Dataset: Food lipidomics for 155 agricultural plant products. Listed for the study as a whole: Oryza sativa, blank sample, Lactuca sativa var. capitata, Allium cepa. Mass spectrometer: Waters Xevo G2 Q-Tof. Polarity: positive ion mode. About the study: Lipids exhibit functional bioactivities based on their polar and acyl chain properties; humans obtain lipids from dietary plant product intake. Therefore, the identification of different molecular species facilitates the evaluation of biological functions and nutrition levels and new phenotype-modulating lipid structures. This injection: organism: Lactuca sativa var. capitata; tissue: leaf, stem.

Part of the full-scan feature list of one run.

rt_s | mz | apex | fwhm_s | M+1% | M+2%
388 | 209.080 | 2.3e2 | 3 | - | -
388 | 1460.936 | 5.1e2 | 3 | - | -
388 | 169.138 | 4.5e2 | 5 | - | -
388 | 1030.736 | 2.8e2 | 2 | - | -
388 | 784.571 | 2.6e2 | 2 | - | -
389 | 756.545 | 8.5e2 | 8 | - | -
389 | 750.631 | 5.5e2 | 7 | - | -
389 | 392.288 | 3.6e2 | 3 | - | -
389 | 149.934 | 1.0e3 | 3 | - | -
389 | 858.705 | 5.9e2 | 2 | - | -
389 | 676.608 | 3.6e2 | 2 | - | -
389 | 171.151 | 3.2e2 | 8 | - | -
389 | 712.485 | 2.9e2 | 4 | - | -
389 | 706.636 | 2.6e2 | 2 | - | -
389 | 844.695 | 2.5e2 | 2 | - | -
389 | 732.648 | 2.4e2 | 2 | - | -
389 | 634.600 | 6.6e2 | 2 | - | -
389 | 1052.833 | 4.9e2 | 2 | - | -
389 | 1461.952 | 3.7e2 | 2 | 94 | -
389 | 946.756 | 2.7e2 | 1 | - | -
389 | 634.578 | 1.1e3 | 4 | - | -
389 | 188.960 | 6.9e2 | 2 | - | -
389 | 859.720 | 5.3e2 | 3 | - | -
389 | 897.698 | 3.8e2 | 1 | - | -
389 | 675.596 | 2.7e2 | 2 | - | -
389 | 677.635 | 2.3e2 | 2 | - | -
390 | 188.964 | 1.1e3 | 3 | - | -
390 | 869.689 | 8.9e2 | 2 | - | -
390 | 695.672 | 3.8e2 | 2 | - | -
390 | 167.037 | 3.7e2 | 14 | - | -
390 | 885.706 | 1.1e3 | 7 | - | -
390 | 905.773 | 1.0e3 | 2 | - | -
390 | 994.842 | 4.7e2 | 4 | - | -
390 | 821.667 | 3.9e2 | 4 | - | -
390 | 714.523 | 3.4e2 | 3 | - | -
390 | 848.715 | 2.8e2 | 3 | - | -
390 | 847.738 | 2.8e2 | 2 | - | -
390 | 858.726 | 6.1e2 | 2 | - | -
390 | 774.267 | 6.0e2 | 3 | - | -
390 | 1460.953 | 5.6e2 | 2 | - | -
390 | 858.682 | 4.4e2 | 2 | - | -
390 | 821.653 | 4.3e2 | 5 | - | -
390 | 706.625 | 3.4e2 | 3 | - | -
390 | 893.787 | 2.7e2 | 4 | - | -
391 | 873.498 | 1.0e3 | 3 | - | -
391 | 846.700 | 9.4e2 | 3 | - | -
391 | 872.720 | 8.3e2 | 3 | - | -
391 | 688.486 | 6.0e2 | 2 | - | -
391 | 635.582 | 5.5e2 | 2 | - | -
391 | 704.615 | 4.9e2 | 2 | - | -
391 | 908.797 | 3.2e2 | 2 | - | -
391 | 735.657 | 2.3e2 | 3 | - | -
391 | 773.259 | 6.7e2 | 1 | - | -
391 | 536.514 | 5.9e2 | 3 | - | -
391 | 894.537 | 4.8e2 | 4 | - | -
391 | 935.802 | 4.2e2 | 3 | - | -
391 | 395.365 | 3.8e2 | 3 | - | -
391 | 757.580 | 3.7e2 | 2 | - | -
391 | 757.544 | 3.3e2 | 3 | - | -
391 | 648.585 | 2.9e2 | 4 | - | -
391 | 183.149 | 2.7e2 | 3 | - | -
391 | 747.614 | 2.7e2 | 3 | - | -
391 | 878.764 | 2.5e2 | 4 | - | -
391 | 892.516 | 2.5e2 | 3 | - | -
391 | 1026.793 | 2.4e2 | 4 | - | -
391 | 782.551 | 1.0e3 | 3 | - | -
391 | 980.816 | 8.4e2 | 4 | - | -
391 | 845.691 | 4.7e2 | 3 | - | -
391 | 555.446 | 4.0e2 | 2 | - | -
391 | 887.702 | 3.0e2 | 1 | - | -
391 | 935.782 | 2.8e2 | 4 | - | -
392 | 905.762 | 9.2e2 | 4 | - | -
392 | 535.510 | 7.2e2 | 3 | - | -
392 | 782.644 | 6.9e2 | 4 | - | -
392 | 873.734 | 4.1e2 | 3 | - | -
392 | 859.710 | 3.1e2 | 3 | - | -
392 | 824.676 | 2.9e2 | 4 | - | -
392 | 199.175 | 2.4e2 | 3 | - | -
392 | 842.620 | 5.6e2 | 3 | - | -
392 | 772.271 | 5.1e2 | 4 | - | -
392 | 427.372 | 3.5e2 | 3 | - | -
392 | 828.659 | 3.2e2 | 2 | - | -
393 | 869.678 | 7.8e2 | 4 | - | -
393 | 892.764 | 6.8e2 | 3 | - | -
393 | 1030.746 | 3.0e2 | 1 | - | -
393 | 907.821 | 2.6e2 | 2 | - | -
393 | 749.623 | 9.1e2 | 3 | - | -
393 | 856.671 | 5.8e2 | 7 | 80 | -
393 | 778.543 | 5.3e2 | 4 | - | -
393 | 934.763 | 3.4e2 | 3 | - | -
393 | 690.498 | 4.6e2 | 5 | - | -
393 | 1024.821 | 4.5e2 | 2 | - | -
393 | 981.830 | 3.4e2 | 4 | - | -
393 | 634.594 | 3.1e2 | 2 | - | -
393 | 508.506 | 3.1e2 | 3 | - | -
393 | 894.523 | 3.1e2 | 3 | - | -
393 | 823.663 | 2.7e2 | 5 | - | -
393 | 695.636 | 7.0e2 | 4 | - | -
393 | 147.928 | 3.7e2 | 3 | - | -
393 | 878.746 | 2.9e2 | 4 | - | -
393 | 609.581 | 2.9e2 | 2 | - | -
394 | 750.617 | 4.3e2 | 4 | - | -
394 | 167.037 | 3.4e2 | 2 | - | -
394 | 887.727 | 3.2e2 | 3 | - | -
394 | 725.600 | 2.6e2 | 7 | - | -
394 | 507.513 | 9.9e2 | 3 | - | -
394 | 1462.968 | 9.8e2 | 2 | 25 | -
394 | 781.621 | 8.3e2 | 3 | - | -
394 | 872.697 | 8.1e2 | 8 | - | -
394 | 518.504 | 5.4e2 | 3 | - | -
394 | 758.592 | 4.6e2 | 3 | - | -
394 | 845.702 | 4.0e2 | 2 | - | -
394 | 413.801 | 3.8e2 | 2 | - | -
394 | 171.157 | 3.8e2 | 2 | - | -
394 | 781.527 | 3.5e2 | 2 | - | -
394 | 430.381 | 2.3e2 | 3 | - | -
394 | 756.553 | 7.5e2 | 5 | - | -
394 | 934.786 | 6.2e2 | 5 | - | -
394 | 935.765 | 4.9e2 | 3 | - | -
394 | 575.504 | 3.2e2 | 2 | - | -
394 | 759.576 | 1.0e3 | 2 | - | -
394 | 507.521 | 8.3e2 | 2 | - | -
394 | 842.642 | 6.9e2 | 1 | - | -
394 | 552.537 | 5.2e2 | 2 | - | -
394 | 896.699 | 3.3e2 | 3 | - | -
395 | 906.761 | 6.9e2 | 1 | - | -
395 | 757.548 | 6.0e2 | 1 | - | -
395 | 696.622 | 4.0e2 | 2 | - | -
395 | 606.577 | 3.6e2 | 2 | - | -
395 | 784.541 | 2.9e2 | 2 | - | -
395 | 170.136 | 6.5e2 | 2 | - | -
395 | 658.613 | 4.2e2 | 3 | - | -
395 | 392.287 | 3.5e2 | 2 | - | -
395 | 778.532 | 2.8e2 | 2 | - | -
395 | 810.664 | 2.3e2 | 2 | - | -
395 | 885.722 | 1.0e3 | 5 | 49 | -
395 | 149.932 | 7.8e2 | 2 | - | -
395 | 783.646 | 4.1e2 | 9 | 51 | -
395 | 1039.807 | 3.9e2 | 1 | - | -
395 | 129.108 | 2.8e2 | 6 | - | -
395 | 536.505 | 7.1e2 | 4 | - | -
395 | 171.149 | 3.9e2 | 4 | - | -
395 | 715.517 | 3.2e2 | 3 | - | -
395 | 199.175 | 3.1e2 | 2 | - | -
395 | 1460.965 | 2.9e2 | 2 | - | -
395 | 716.526 | 2.7e2 | 2 | - | -
395 | 139.126 | 2.4e2 | 3 | - | -
395 | 153.131 | 2.4e2 | 3 | - | -
395 | 747.620 | 2.3e2 | 2 | - | -
396 | 784.584 | 2.8e2 | 4 | - | -
396 | 757.558 | 2.8e2 | 2 | - | -
396 | 685.609 | 2.3e2 | 1 | - | -
396 | 873.579 | 8.6e2 | 2 | - | -
396 | 1025.817 | 3.6e2 | 2 | - | -
396 | 651.574 | 3.3e2 | 2 | - | -
396 | 547.513 | 9.5e2 | 2 | 54 | -
396 | 872.594 | 8.8e2 | 2 | - | -
396 | 1076.830 | 7.3e2 | 4 | - | -
396 | 659.590 | 2.9e2 | 6 | - | -
396 | 762.689 | 2.9e2 | 7 | - | -
396 | 1032.822 | 2.6e2 | 2 | - | -
397 | 694.632 | 1.0e3 | 2 | - | -
397 | 756.555 | 7.7e2 | 2 | - | -
397 | 782.632 | 6.5e2 | 3 | - | -
397 | 714.505 | 5.2e2 | 2 | - | -
397 | 778.543 | 4.8e2 | 2 | - | -
397 | 659.607 | 3.9e2 | 3 | - | -
397 | 1077.858 | 3.0e2 | 4 | - | -
397 | 759.565 | 8.7e2 | 6 | - | -
397 | 167.035 | 4.9e2 | 2 | - | -
397 | 207.164 | 2.6e2 | 1 | - | -
397 | 781.561 | 5.2e2 | 4 | - | -
397 | 690.511 | 5.0e2 | 9 | - | -
397 | 1464.989 | 4.3e2 | 2 | - | -
397 | 128.110 | 2.5e2 | 4 | - | -
397 | 893.566 | 2.5e2 | 3 | - | -
397 | 713.487 | 2.5e2 | 2 | - | -
397 | 188.961 | 8.8e2 | 8 | - | -
397 | 722.643 | 4.6e2 | 3 | - | -
397 | 139.127 | 3.8e2 | 2 | - | -
397 | 1464.949 | 3.6e2 | 3 | - | -
398 | 856.692 | 5.2e2 | 2 | 42 | -
398 | 893.536 | 4.6e2 | 2 | - | -
398 | 685.604 | 2.7e2 | 2 | - | -
398 | 867.693 | 2.5e2 | 2 | - | -
398 | 1463.973 | 7.9e2 | 2 | - | -
398 | 623.624 | 4.8e2 | 3 | - | -
398 | 783.579 | 4.2e2 | 5 | - | -
398 | 756.547 | 5.8e2 | 2 | - | -
398 | 865.693 | 5.3e2 | 2 | - | -
398 | 1462.918 | 4.7e2 | 2 | - | -
398 | 854.659 | 3.1e2 | 2 | - | -
398 | 748.666 | 2.7e2 | 3 | - | -
398 | 1463.952 | 6.2e2 | 3 | - | -
398 | 911.754 | 3.2e2 | 4 | - | -
399 | 552.532 | 6.2e2 | 3 | - | -
399 | 886.696 | 5.7e2 | 3 | - | -
399 | 429.364 | 4.3e2 | 1 | - | -
399 | 757.564 | 2.3e2 | 3 | - | -
399 | 738.693 | 1.1e3 | 2 | 73 | -
